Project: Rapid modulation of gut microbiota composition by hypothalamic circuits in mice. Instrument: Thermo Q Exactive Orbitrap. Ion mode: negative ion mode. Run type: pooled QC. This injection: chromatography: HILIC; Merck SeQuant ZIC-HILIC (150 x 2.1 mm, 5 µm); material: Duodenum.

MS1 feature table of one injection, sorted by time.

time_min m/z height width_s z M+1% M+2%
9.65 344.183 2.1e5 13 - - -
9.65 439.196 2.0e5 13 - - -
9.65 230.999 1.5e5 70 - - -
9.65 326.095 1.5e5 10 - - -
9.65 227.104 1.0e5 19 - - -
9.65 226.013 9.2e4 16 - - -
9.65 255.057 8.4e4 13 - - -
9.65 92.976 7.6e4 76 - - -
9.65 183.000 7.1e4 32 - - -
9.65 63.993 6.8e4 29 - - -
9.65 480.223 6.6e4 23 - - -
9.65 118.905 5.8e4 48 - - -
9.65 162.983 5.3e4 29 - - -
9.65 441.194 4.8e4 16 - - -
9.65 178.978 4.3e4 61 - - -
9.70 150.024 4.7e5 10 - - -
9.70 357.215 4.0e5 13 - - -
9.70 169.052 2.8e5 77 - - -
9.70 370.121 2.7e5 19 - - -
9.70 294.123 2.5e5 13 - - -
9.70 83.026 2.2e5 83 - - -
9.70 133.020 2.2e5 64 - - -
9.70 314.172 1.7e5 13 - - -
9.70 393.191 1.4e5 13 - - -
9.70 130.931 1.3e5 51 - - -
9.70 146.940 1.2e5 61 - - -
9.70 429.236 7.7e4 16 - - -
9.70 472.241 6.7e4 16 - - -
9.70 375.276 4.9e4 45 - - -
9.70 238.021 4.4e4 64 - - -
9.75 334.144 6.4e5 10 - - -
9.75 253.096 6.0e5 10 - - -
9.75 219.081 5.5e5 19 - - -
9.75 132.993 3.6e5 83 - - -
9.75 488.272 3.1e5 13 - - -
9.75 395.170 2.7e5 10 - - -
9.75 470.262 2.4e5 13 - - -
9.75 191.856 2.4e5 29 - - -
9.75 135.972 2.0e5 42 - - -
9.75 512.268 1.7e5 32 - - -
9.75 185.866 1.7e5 29 - - -
9.75 255.093 1.6e5 10 - - -
9.75 277.119 1.1e5 19 - - -
9.75 456.246 1.1e5 16 - - -
9.75 141.869 9.3e4 26 - - -
9.75 397.168 9.1e4 19 - - -
9.75 91.991 7.5e4 55 - - -
9.75 122.977 6.7e4 61 - - -
9.75 116.908 5.3e4 26 - - -
9.75 159.973 5.2e4 26 - - -
9.75 112.990 4.9e4 23 - - -
9.75 462.202 4.1e4 32 - - -
9.75 403.307 3.8e4 26 - - -
9.81 545.293 2.2e5 19 - - -
9.81 96.010 9.5e4 76 - - -
9.81 107.995 5.2e4 29 - - -
9.81 166.016 4.6e4 64 - - -
9.86 131.036 6.3e5 16 - - -
9.86 87.009 4.6e5 64 - - -
9.86 330.167 4.3e5 32 1 16 -
9.86 263.017 2.5e5 16 - - -
9.86 292.130 2.3e5 13 - - -
9.86 269.088 1.8e5 13 - - -
9.86 125.026 1.6e5 13 - - -
9.86 293.049 1.6e5 16 - - -
9.86 445.230 1.5e5 26 - - -
9.86 341.183 1.5e5 26 - - -
9.86 387.189 1.5e5 16 - - -
9.86 182.996 1.2e5 42 - - -
9.86 265.014 9.4e4 26 - - -
9.86 313.053 8.3e4 13 - - -
9.86 313.078 7.9e4 23 - - -
9.86 474.257 6.7e4 26 - - -
9.91 529.262 7.8e5 13 - - -
9.91 226.072 4.9e5 9 - - -
9.91 149.046 4.1e5 16 - - -
9.91 68.996 3.6e5 19 - - -
9.91 401.204 3.4e5 13 - - -
9.91 332.183 3.2e5 16 - - -
9.91 370.157 2.6e5 10 - - -
9.91 248.054 2.2e5 9 - - -
9.91 85.030 1.7e5 16 - - -
9.91 206.104 1.6e5 16 - - -
9.91 84.944 5.1e4 57 - - -
9.91 315.093 5.0e4 16 - - -
9.97 386.204 4.9e5 13 - - -
9.97 329.183 3.9e5 16 - - -
9.97 365.160 2.8e5 13 - - -
9.97 324.133 2.3e5 35 - - -
9.97 359.194 2.1e5 45 - - -
9.97 391.166 1.8e5 13 - - -
9.97 412.220 1.6e5 19 - - -
9.97 358.118 1.4e5 13 - - -
9.97 326.131 7.8e4 29 - - -
9.97 133.024 7.0e4 48 - - -
10.02 140.987 8.1e5 54 - - -
10.02 245.114 7.3e5 16 1 12 -
10.02 135.020 3.6e5 77 - - -
10.02 190.929 2.8e5 73 - - -
10.02 179.068 2.6e5 19 - - -
10.02 390.870 1.9e5 41 1 27 -
10.02 360.178 1.1e5 19 - - -
10.02 126.021 5.8e4 70 - - -
10.02 141.987 4.7e4 57 - - -
10.02 140.037 3.2e4 35 - - -
10.07 154.047 4.9e5 13 - - -
10.07 182.047 2.4e5 9 - - -
10.07 409.186 2.0e5 16 - - -
10.07 317.010 1.9e5 13 - - -
10.07 338.149 1.7e5 16 - - -
10.07 273.020 1.6e5 76 - - -
10.07 296.982 1.1e5 32 - - -
10.07 229.005 9.8e4 38 - - -
10.07 300.156 7.8e4 16 - - -
10.07 460.241 7.4e4 19 - - -
10.07 94.005 5.3e4 35 - - -
10.07 137.026 4.4e4 102 - - -
10.12 249.091 2.8e5 13 - - -
10.12 133.011 2.8e5 35 - - -
10.12 346.162 1.2e5 44 - - -
10.12 471.257 1.1e5 13 - - -
10.12 340.146 6.0e4 16 - - -
10.12 179.036 5.7e4 38 - - -
10.12 189.932 4.1e4 19 - - -
10.12 362.876 3.0e4 29 - - -
10.18 487.252 6.6e5 13 - - -
10.18 351.144 5.4e5 10 1 27 32
10.18 400.220 2.0e5 13 - - -
10.18 354.144 1.6e5 16 - - -
10.18 102.958 1.4e5 25 - - -
10.18 415.220 1.2e5 19 - - -
10.18 157.932 1.2e5 67 - - -
10.18 182.981 1.1e5 28 - - -
10.18 431.215 8.0e4 16 - - -
10.18 228.983 7.5e4 28 - - -
10.18 408.881 7.4e4 35 - - -
10.18 139.005 6.5e4 125 - - -
10.18 193.816 6.2e4 16 - - -
10.18 88.005 6.1e4 89 - - -
10.18 159.079 6.0e4 25 - - -
10.18 132.974 5.8e4 64 - - -
10.18 327.094 5.8e4 22 - - -
10.18 177.914 5.4e4 25 - - -
10.18 442.231 4.2e4 28 - - -
10.23 199.806 7.4e5 22 - - -
10.23 360.072 6.7e5 13 - - -
10.23 221.903 4.0e5 29 - - -
10.23 90.981 3.2e5 32 - - -
10.23 186.935 2.3e5 41 - - -
10.23 345.178 2.0e5 19 - - -
10.23 184.994 1.9e5 16 - - -
10.23 201.803 1.7e5 19 - - -
10.23 158.083 1.3e5 89 - - -
10.23 280.107 1.2e5 13 - - -
10.23 185.948 1.1e5 32 - - -
10.23 120.071 1.1e5 16 - - -
10.23 72.993 8.9e4 113 - - -
10.23 161.877 7.9e4 19 - - -
10.23 144.031 7.3e4 48 - - -
10.23 119.948 7.0e4 28 - - -
10.23 178.052 6.7e4 60 - - -
10.23 107.995 4.7e4 28 - - -
10.23 153.032 3.4e4 44 - - -
10.23 194.083 3.1e4 32 - - -
10.23 255.010 3.1e4 19 - - -
10.28 287.052 6.8e5 13 - - -
10.28 195.052 6.6e5 38 - - -
10.28 116.073 4.5e5 22 - - -
10.28 155.000 4.4e5 32 - - -
10.28 244.130 4.1e5 16 - - -
10.28 318.167 3.6e5 25 - - -
10.28 259.816 3.4e5 16 - - -
10.28 114.057 3.0e5 25 - - -
10.28 149.047 2.8e5 28 - - -
10.28 147.031 1.6e5 32 - - -
10.28 159.880 1.2e5 22 - - -
10.28 214.880 9.4e4 16 - - -
10.28 416.216 8.2e4 22 - - -
10.28 256.822 7.8e4 25 - - -
10.28 258.819 7.6e4 19 - - -
10.28 222.027 7.3e4 38 - - -
10.28 221.843 6.0e4 22 - - -
10.28 253.827 5.6e4 19 - - -
10.28 143.953 4.9e4 38 - - -
10.28 115.041 4.6e4 44 - - -
10.28 162.983 4.5e4 25 - - -
10.28 68.994 4.4e4 51 - - -
10.28 281.249 3.4e4 44 - - -
10.34 229.938 6.7e5 60 1 6 15
10.34 148.045 6.5e5 44 - - -
10.34 164.073 6.0e5 44 - - -
10.34 209.067 4.9e5 35 - - -
10.34 254.015 4.9e5 25 - - -
10.34 245.114 4.6e5 13 - - -
10.34 233.930 3.6e5 54 - - -
10.34 219.015 3.1e5 38 - - -
10.34 146.029 2.9e5 41 - - -
10.34 100.947 2.9e5 22 - - -
10.34 267.953 2.8e5 60 - - -
10.34 332.126 2.7e5 13 - - -
